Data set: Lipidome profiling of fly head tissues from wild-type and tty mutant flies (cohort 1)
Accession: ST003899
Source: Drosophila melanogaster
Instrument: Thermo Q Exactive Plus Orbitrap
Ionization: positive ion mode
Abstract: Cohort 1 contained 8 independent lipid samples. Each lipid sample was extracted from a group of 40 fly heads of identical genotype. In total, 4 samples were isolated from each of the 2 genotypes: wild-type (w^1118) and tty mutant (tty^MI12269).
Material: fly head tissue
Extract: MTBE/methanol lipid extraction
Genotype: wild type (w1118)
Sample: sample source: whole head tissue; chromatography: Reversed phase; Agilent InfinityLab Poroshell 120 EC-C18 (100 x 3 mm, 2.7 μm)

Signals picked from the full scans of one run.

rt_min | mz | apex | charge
19.59 | 862.932 | 1.3e5 | 1
19.67 | 828.854 | 5.8e4 | -
19.99 | 307.100 | 8.8e4 | -
20.09 | 375.157 | 7.4e4 | -
20.10 | 1073.022 | 6.3e4 | -
20.24 | 804.854 | 7.1e4 | -
20.25 | 835.825 | 8.3e4 | 1
20.25 | 559.618 | 8.3e4 | 1
20.25 | 531.587 | 6.0e4 | 1
20.26 | 830.870 | 3.2e5 | 1
20.28 | 890.964 | 6.7e4 | 1
20.34 | 406.280 | 3.7e5 | -
20.35 | 392.264 | 6.0e4 | 1
20.36 | 393.298 | 1.7e5 | -
20.38 | 856.885 | 4.9e4 | 1
20.45 | 322.186 | 6.1e4 | -
20.79 | 1101.053 | 6.5e4 | 1
20.92 | 464.374 | 6.8e4 | -
20.97 | 555.890 | 7.0e4 | -
20.98 | 832.885 | 5.3e4 | 1
21.01 | 465.208 | 5.7e4 | -
21.02 | 858.901 | 1.5e5 | 1
21.02 | 559.618 | 5.2e4 | -
21.03 | 413.267 | 1.3e5 | -
21.13 | 405.186 | 5.4e4 | -
21.37 | 511.077 | 2.6e5 | -
21.37 | 452.871 | 6.9e4 | -
21.37 | 454.868 | 6.7e4 | -
21.43 | 743.420 | 7.6e4 | -
21.46 | 381.298 | 6.3e4 | -
21.46 | 353.266 | 5.5e4 | -
21.51 | 436.342 | 6.0e4 | -
21.52 | 384.208 | 2.6e5 | -
21.52 | 345.125 | 1.3e5 | -
21.53 | 451.019 | 3.2e5 | -
21.53 | 1129.084 | 6.8e4 | 1
21.56 | 452.022 | 5.0e4 | -
21.68 | 832.922 | 6.8e4 | 1
21.71 | 469.030 | 9.0e4 | -
21.72 | 1155.100 | 4.9e4 | -
